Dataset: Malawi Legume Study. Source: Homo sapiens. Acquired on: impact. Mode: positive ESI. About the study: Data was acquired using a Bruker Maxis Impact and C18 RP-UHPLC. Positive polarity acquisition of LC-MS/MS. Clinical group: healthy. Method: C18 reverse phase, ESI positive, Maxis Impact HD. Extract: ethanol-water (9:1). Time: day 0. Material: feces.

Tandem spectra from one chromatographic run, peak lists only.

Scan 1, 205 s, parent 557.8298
89.062 100
113.058 45
133.088 94
157.137 42
158.965 39
179.127 37
191.018 43
225.069 54
229.019 39
230.126 43
233.071 45
237.101 42
254.144 82
276.156 84
279.887 48
289.956 39
331.005 45
333.875 39
335.027 45
387.098 52
393.205 55
393.862 61
425.713 39
435.175 58
446.163 39
448.763 39
451.877 39
465.241 43
484.987 43
493.016 46
531.908 45
540.195 64
549.332 76
549.818 100
556.297 57
556.327 57

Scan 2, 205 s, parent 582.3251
117.093 4
131.072 4
133.090 4
166.092 12
177.111 5
188.103 7
194.077 4
210.117 6
211.107 4
223.943 4
254.135 5
307.143 4
342.872 4
351.168 6
370.873 4
380.882 4
386.789 4
388.849 4
388.985 6
439.122 4
462.947 4
496.296 4
497.096 4
512.206 4
524.853 4
526.899 5
558.202 4
570.526 4
571.341 4
571.849 7
572.329 6
579.331 4
579.845 10
580.348 8
580.798 5
582.327 100

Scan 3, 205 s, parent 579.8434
88.046 22
89.061 100
133.088 62
161.016 20
166.086 36
169.104 19
188.097 25
210.116 25
223.037 19
232.139 23
243.154 20
254.142 38
269.086 23
276.135 31
280.174 26
322.939 20
351.159 20
421.062 30
424.279 19
437.275 25
444.102 20
450.241 24
459.254 23
479.233 26
480.921 29
488.209 21
495.732 20
507.031 19
517.673 23
523.275 20
547.427 20
559.273 19
563.769 25
571.329 33
577.388 20
578.284 19

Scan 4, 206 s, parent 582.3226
89.061 4
121.101 2
133.055 3
133.099 4
166.090 3
177.022 3
188.091 3
208.104 3
210.118 3
253.798 3
265.115 2
281.926 2
346.119 3
374.924 3
446.045 4
459.517 3
483.289 2
487.171 3
488.407 2
497.374 3
499.733 3
500.986 3
506.987 3
531.009 2
542.995 4
551.676 3
571.835 5
579.300 3
579.840 6
579.899 3
580.126 3
580.296 4
580.341 6
582.324 100

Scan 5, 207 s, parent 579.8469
86.096 35
102.066 38
120.079 35
126.022 41
133.080 45
177.114 41
179.020 33
181.080 45
213.127 36
221.137 38
238.096 38
251.013 33
281.190 45
328.177 33
384.114 49
398.057 35
412.838 33
425.085 54
443.025 42
466.396 43
477.561 39
479.857 38
502.239 33
505.555 38
506.320 38
510.683 46
515.278 33
519.262 46
531.884 36
557.974 35
570.916 45
571.367 52
571.825 49
573.091 38
577.342 45
579.848 100

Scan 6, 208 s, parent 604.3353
89.059 4
133.086 7
166.094 3
177.113 4
209.105 4
210.114 3
229.089 4
229.144 4
295.155 3
298.673 3
299.120 3
320.692 6
320.929 3
323.112 3
358.237 3
370.746 3
411.917 4
417.120 3
421.002 3
422.958 4
480.194 4
482.312 6
485.426 5
496.280 3
525.276 3
530.572 3
559.504 3
562.063 4
562.193 4
593.333 3
593.625 3
601.325 4
601.822 7
601.862 5
602.343 13
604.338 100

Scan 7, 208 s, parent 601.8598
89.059 24
129.101 20
133.085 33
166.081 22
170.029 33
178.113 19
254.147 18
297.235 31
304.172 20
313.104 24
320.684 19
322.849 21
331.215 18
344.022 18
357.192 21
366.767 18
404.971 25
427.879 19
429.000 19
430.124 18
437.368 23
454.975 19
467.811 20
481.846 20
491.142 22
504.946 20
541.881 24
543.243 20
549.228 20
553.554 19
557.311 21
591.369 19
593.336 39
594.330 18
599.411 19
601.854 100

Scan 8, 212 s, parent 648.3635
133.088 7
166.091 3
173.961 4
208.173 4
262.125 4
272.118 3
276.148 4
304.925 3
320.185 3
328.113 5
337.101 6
362.750 4
394.074 4
415.797 3
428.465 4
429.249 3
459.995 4
515.658 4
520.083 4
533.551 5
534.951 3
576.429 4
588.323 3
608.815 4
622.044 4
624.636 4
637.138 3
637.355 5
637.867 5
645.882 21
646.316 7
646.386 16
648.366 100

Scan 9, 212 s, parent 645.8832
89.061 19
232.918 10
241.137 11
243.122 13
251.119 14
265.167 21
274.961 12
293.026 11
303.165 10
304.694 15
334.897 10
337.158 11
372.202 16
381.115 10
393.063 16
402.842 11
457.360 11
472.325 15
483.217 10
488.170 11
489.339 11
497.774 11
498.984 16
503.866 12
519.250 12
560.062 12
570.319 10
575.086 12
588.435 14
634.909 15
635.403 17
643.735 15
643.900 12
644.013 100
644.088 16
645.886 58

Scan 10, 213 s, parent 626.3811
86.096 8
113.900 6
125.992 8
177.101 7
199.133 5
204.968 6
210.940 5
211.033 6
244.038 5
245.946 8
247.916 10
265.182 6
271.927 5
287.950 12
332.944 5
337.111 5
384.120 6
394.971 8
401.982 5
429.669 5
455.988 5
462.008 5
474.089 6
476.993 5
488.178 5
540.005 10
541.010 10
541.922 5
542.999 5
550.742 6
583.005 5
622.021 5
622.982 16
623.030 100
623.974 7
624.032 36

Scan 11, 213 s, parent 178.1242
105.033 22
119.047 12
133.038 9
137.960 8
172.948 9
175.073 7
178.123 100

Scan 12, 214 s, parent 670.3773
89.060 4
120.888 4
133.081 9
183.151 6
188.104 4
254.905 4
267.186 7
285.970 6
305.018 4
321.188 4
343.379 5
373.720 5
439.063 4
448.873 4
462.004 4
492.175 5
501.338 7
504.728 4
515.094 8
517.223 5
525.306 5
530.986 6
535.240 5
563.226 4
595.338 4
596.978 4
599.998 4
602.353 6
614.278 4
630.012 4
632.695 4
645.261 5
659.411 8
667.901 21
668.413 9
670.378 100

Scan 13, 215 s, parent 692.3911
89.055 6
124.076 7
133.085 6
151.115 7
166.091 5
171.117 6
186.090 5
216.125 6
227.103 5
245.130 5
254.138 12
264.049 5
347.286 7
359.920 7
389.196 6
405.255 9
421.029 7
444.101 7
460.877 8
470.892 7
493.916 7
499.814 7
513.074 6
523.466 9
576.179 7
583.411 8
602.922 6
619.884 5
645.755 6
652.589 7
667.884 8
676.303 6
681.397 17
689.891 12
690.410 11
692.392 100

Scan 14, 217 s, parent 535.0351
144.086 5
183.952 7
188.073 30
191.975 4
201.963 18
224.985 4
239.005 4
277.983 5
278.990 12
293.958 10
296.952 5
301.981 8
302.988 100
303.996 6
304.996 5
319.990 14
320.992 5
321.982 4
332.082 5
347.973 11
348.977 33
349.977 6
350.965 6
485.289 4
532.208 5
532.362 5
535.032 70

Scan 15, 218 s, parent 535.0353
142.069 5
144.085 4
159.092 3
165.051 3
180.954 3
181.069 2
183.951 4
188.071 19
189.078 6
200.954 4
201.963 6
224.113 3
232.999 3
278.985 8
280.992 4
293.960 9
294.945 3
300.980 3
301.984 4
302.990 50
303.993 8
304.986 4
311.968 4
334.124 3
346.988 3
347.971 4
348.978 26
349.981 4
350.976 5
365.976 3
423.861 2
453.136 2
476.004 2
521.243 2
533.040 7
535.034 100

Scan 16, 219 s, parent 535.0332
119.014 3
134.922 5
143.106 3
170.095 5
183.950 3
186.935 3
188.074 22
201.048 3
201.967 7
215.004 3
217.090 3
260.938 3
293.962 5
294.936 5
300.993 4
301.973 7
302.987 26
303.991 7
319.991 5
327.122 3
344.237 4
344.897 4
347.976 4
348.978 30
349.982 4
438.379 4
438.508 4
451.007 3
473.047 4
488.572 4
488.702 5
490.019 3
533.041 14
533.229 6
533.304 4
535.032 100

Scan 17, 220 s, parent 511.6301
84.044 33
89.061 30
129.048 30
133.086 100
144.075 50
147.125 31
175.039 40
176.824 34
177.112 78
199.127 30
199.188 30
221.121 30
236.130 29
254.144 42
265.144 29
275.115 29
288.200 34
289.011 36
339.198 32
353.182 35
362.985 27
435.908 29
442.087 32
454.069 30
461.018 31
464.139 27
468.809 28
481.242 55
489.273 28
500.263 27
505.962 53
506.956 29
509.264 30

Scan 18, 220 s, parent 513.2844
89.060 34
124.078 10
130.086 12
133.088 45
144.077 16
146.093 10
155.064 9
166.087 18
167.091 10
174.073 9
174.993 9
177.114 33
210.008 10
210.118 23
215.755 13
221.137 10
232.133 12
243.160 15
265.170 10
276.041 10
283.177 10
298.673 16
325.201 12
335.151 11
376.175 13
393.350 11
403.049 9
452.490 13
455.104 12
460.466 11
498.954 10
500.726 10
510.533 10
511.281 62
511.601 14
513.283 100

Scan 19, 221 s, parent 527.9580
89.058 10
102.070 7
133.085 13
144.078 10
148.897 5
166.094 5
167.099 5
177.115 18
188.100 10
189.051 6
210.114 7
221.111 6
235.789 6
242.124 6
254.149 6
265.144 6
330.973 5
404.375 8
441.987 6
461.716 6
461.838 6
463.000 5
464.533 6
466.012 7
484.590 6
485.421 7
500.754 6
511.135 5
520.644 10
525.898 8
525.951 35
526.044 8
526.286 35
527.957 100

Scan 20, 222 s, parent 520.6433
80.056 16
89.060 71
90.061 8
102.074 30
107.075 8
124.082 20
131.069 8
133.086 100
134.088 7
144.078 20
146.092 16
155.103 15
157.087 7
164.103 18
177.113 47
188.106 11
196.130 7
199.135 8
210.117 6
219.113 7
221.139 16
227.024 7
230.894 6
232.130 5
243.154 11
249.136 5
258.944 7
328.200 6
372.259 8
384.989 6
389.834 5
393.060 5
394.930 7
416.685 6
507.781 5

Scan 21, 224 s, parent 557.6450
89.060 30
133.087 17
144.078 9
166.092 23
188.105 11
195.138 8
199.147 11
210.117 13
219.119 7
232.132 7
270.318 8
284.076 7
305.010 7
320.188 8
323.849 9
334.856 7
342.964 8
345.810 12
369.854 7
396.020 8
413.047 7
457.990 7
462.127 9
511.653 10
530.029 7
550.320 11
550.669 8
554.258 9
554.319 9
555.251 11
555.308 40
555.654 20
555.981 18
557.646 100

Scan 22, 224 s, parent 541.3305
80.052 8
86.088 8
89.060 52
102.067 8
111.073 7
124.079 16
130.090 8
131.075 7
133.087 100
134.091 8
144.079 20
146.095 16
166.092 13
177.114 61
188.107 19
199.125 20
210.120 12
221.119 9
232.127 8
241.133 7
243.149 8
245.133 7
251.105 7
251.809 7
257.814 9
279.135 14
283.176 7
307.152 7
333.056 9
406.423 9
428.368 7
445.976 10
480.299 9
481.242 13
496.320 8
503.306 7

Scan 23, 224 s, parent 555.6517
89.060 100
133.086 69
136.082 24
144.074 25
166.089 28
177.113 30
188.104 76
199.133 24
210.124 23
232.133 47
254.147 38
254.170 27
276.144 29
285.840 25
288.110 24
330.862 24
338.867 26
339.086 25
343.651 23
419.247 35
423.713 23
463.277 24
482.068 38
507.017 24
507.289 28
508.706 23
523.245 23
546.980 29

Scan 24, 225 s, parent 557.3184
80.052 19
89.061 58
90.062 18
102.069 52
124.082 30
133.086 100
144.078 28
155.099 16
166.076 22
169.017 17
169.052 19
177.111 48
186.106 17
188.105 58
197.085 15
199.126 41
221.138 37
243.149 23
243.749 20
254.147 53
276.161 26
287.176 16
302.178 16
309.193 16
321.131 19
350.898 22
437.239 16
450.385 19
458.130 17
481.932 16
496.317 17
540.589 19
550.595 16
555.247 16
555.301 49
555.622 47

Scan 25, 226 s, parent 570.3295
89.061 85
102.069 33
117.093 46
133.086 77
144.081 84
146.094 29
166.088 70
175.111 47
177.117 100
186.102 29
210.109 39
221.138 52
232.125 45
243.119 44
249.127 43
265.146 41
279.817 35
323.850 29
339.956 29
363.054 29
402.197 29
406.835 29
437.198 36
461.899 35
508.285 29
526.990 31
533.280 32
551.239 31

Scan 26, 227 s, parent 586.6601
80.056 6
89.060 22
133.085 26
133.133 5
134.088 5
144.082 9
166.083 5
175.092 6
188.084 6
207.039 5
209.109 5
210.117 13
211.125 9
219.796 7
221.138 7
250.802 6
276.167 5
283.146 13
299.239 6
331.211 5
343.165 100
393.251 5
397.242 5
459.257 5
466.228 9
470.480 5
473.547 5
475.445 6
501.113 7
553.313 5
579.339 15
580.009 8
584.654 30
584.944 5
584.990 17
586.654 62

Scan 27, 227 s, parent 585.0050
89.060 71
133.086 100
136.920 14
137.106 20
166.091 32
182.088 14
188.074 20
188.105 29
200.086 14
207.924 19
210.112 18
211.094 22
221.138 23
232.130 30
235.787 19
276.159 25
318.171 19
326.171 17
331.206 18
343.167 67
382.863 16
393.197 15
464.223 15
492.168 16
522.920 14
529.347 15
549.977 14
563.583 16
579.259 14
579.334 19
579.672 22

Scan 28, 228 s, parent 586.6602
89.060 26
92.054 4
133.086 25
134.092 4
136.074 5
144.078 5
155.098 11
164.072 5
166.067 5
166.091 6
177.110 13
188.101 11
199.125 10
210.122 6
221.140 7
243.105 5
254.145 4
301.842 5
343.164 100
344.168 9
347.186 4
410.131 4
466.234 5
584.636 5
584.990 7
586.658 32

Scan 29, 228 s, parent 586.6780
80.055 5
86.096 9
87.047 6
89.058 38
102.069 7
124.080 16
131.998 5
133.086 32
144.076 16
155.100 9
166.085 8
168.105 6
177.114 11
188.104 8
197.106 7
210.110 12
212.128 7
232.128 8
279.817 6
305.148 8
316.856 7
323.905 6
343.166 100
344.166 14
357.202 6
434.685 6
453.282 5
453.851 7
459.232 6
466.170 7
521.970 6
525.279 6
579.662 7
584.642 10
584.983 18
585.046 6

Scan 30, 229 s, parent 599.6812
87.042 15
89.060 66
102.071 9
124.082 38
131.071 12
133.085 100
134.090 11
135.098 10
144.079 18
155.010 11
155.100 25
166.091 11
177.112 29
198.846 10
208.114 9
210.118 24
213.113 10
219.123 14
221.137 15
232.126 16
243.150 18
254.142 12
259.923 14
265.165 12
295.692 11
298.169 12
331.185 13
389.465 14
435.201 10
516.067 9
536.455 10
544.371 14
594.012 14
594.332 10
594.712 12
598.032 12

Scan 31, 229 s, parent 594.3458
89.060 23
102.068 15
124.081 10
133.085 34
146.094 9
155.100 17
168.109 6
177.112 22
199.124 13
221.137 14
225.141 4
232.132 4
239.153 4
243.151 7
265.162 5
343.165 100
344.167 33
466.232 5
467.233 7
591.315 39
592.321 32
592.684 4

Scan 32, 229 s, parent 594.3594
80.054 8
89.059 34
107.072 5
124.083 10
133.086 44
134.093 5
142.086 4
146.094 5
155.101 18
177.113 55
189.899 4
199.132 10
210.115 8
212.130 4
219.119 4
221.137 24
232.124 4
243.158 7
265.160 11
309.187 5
343.164 100
344.167 41
345.168 7
466.235 4
467.243 7
501.191 4
591.148 4
591.310 73
592.319 46

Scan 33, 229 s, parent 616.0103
88.979 11
89.058 21
117.090 15
133.085 46
141.050 11
144.076 34
166.090 37
166.139 13
177.115 43
188.103 23
221.138 17
228.914 11
232.894 11
243.148 14
245.933 16
247.932 29
289.944 12
293.157 11
298.162 13
300.163 15
309.156 11
352.944 12
365.142 11
381.997 13
408.917 11
438.237 12
453.200 12
499.060 11
540.009 15
567.902 11
607.355 14
609.018 11
609.335 17
614.018 11
614.351 29
616.008 100

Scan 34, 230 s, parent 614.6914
89.058 100
102.064 19
133.085 62
147.099 20
165.085 20
166.090 72
175.100 22
177.110 67
188.104 37
199.098 20
199.124 41
207.003 20
208.108 18
221.134 52
232.128 57
243.147 19
257.813 19
283.178 19
296.947 27
321.121 20
333.019 22
347.061 19
388.840 24
437.226 19
438.174 19
438.751 20
458.870 19
488.085 20
491.090 22
551.332 27
555.133 23
607.358 37
612.732 32

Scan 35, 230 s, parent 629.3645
80.055 21
87.042 28
89.059 100
113.062 20
117.094 16
128.095 29
133.084 63
164.093 17
166.088 40
177.111 17
207.063 19
210.123 50
215.082 18
219.060 16
254.146 30
279.820 21
287.150 16
315.179 16
353.869 28
402.894 16
415.187 16
424.230 17
456.271 27
485.237 17
505.177 20
585.271 17
588.100 16
617.270 22
627.360 21
629.362 95

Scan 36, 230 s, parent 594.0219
87.046 4
89.061 9
133.083 9
136.073 5
177.110 12
210.111 4
225.137 11
254.141 5
343.163 100
344.169 30
466.240 7
467.237 6
591.313 64
592.316 22

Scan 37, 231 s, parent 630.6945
80.052 12
87.042 9
89.060 43
133.085 100
144.074 30
155.101 12
166.089 17
168.106 16
177.112 43
178.111 9
188.099 20
199.123 19
207.789 10
221.135 16
232.128 14
233.131 12
243.150 10
245.059 7
265.165 12
277.092 11
285.123 8
302.850 12
315.869 8
320.181 15
324.169 9
327.211 9
338.848 8
372.153 8
391.033 8
428.228 14
573.106 7
581.815 7
614.349 10
623.683 17
628.689 17
629.013 35

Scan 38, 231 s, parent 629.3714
80.052 9
89.059 23
102.068 29
115.846 8
133.085 100
137.063 9
144.076 8
165.082 8
166.091 18
177.115 22
188.101 29
199.122 17
210.111 19
221.134 22
232.123 7
253.990 8
277.816 9
285.850 9
300.175 9
309.193 12
345.888 8
393.208 14
397.824 10
423.898 7
464.992 9
479.237 8
481.663 14
515.022 9
571.341 8
605.270 15
608.696 9
622.380 8
623.362 8

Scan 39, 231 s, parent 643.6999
89.060 100
117.090 33
133.086 97
135.105 35
144.079 79
157.084 19
166.088 37
177.109 49
188.093 34
199.130 20
205.954 19
252.066 19
254.145 21
302.174 20
310.907 20
345.875 25
406.739 19
427.227 19
451.039 20
460.914 18
475.257 23
498.505 19
510.005 26
551.259 25
574.527 27
582.966 20
607.685 22
622.355 19
636.367 34
636.727 19
637.030 26
638.377 22
638.687 21
643.700 93

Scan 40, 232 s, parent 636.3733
87.046 17
89.060 100
101.883 11
111.070 11
124.082 46
129.096 12
131.069 14
133.085 87
146.095 19
155.098 45
168.078 12
175.092 11
177.115 89
178.115 23
188.101 11
189.103 12
190.121 26
199.124 28
221.141 31
235.815 11
239.066 12
243.150 23
254.137 14
265.164 26
271.826 15
285.842 17
287.178 16
309.183 21
371.228 17
526.926 11
530.740 12
547.617 12
553.510 12
569.310 12
576.559 18
617.121 15
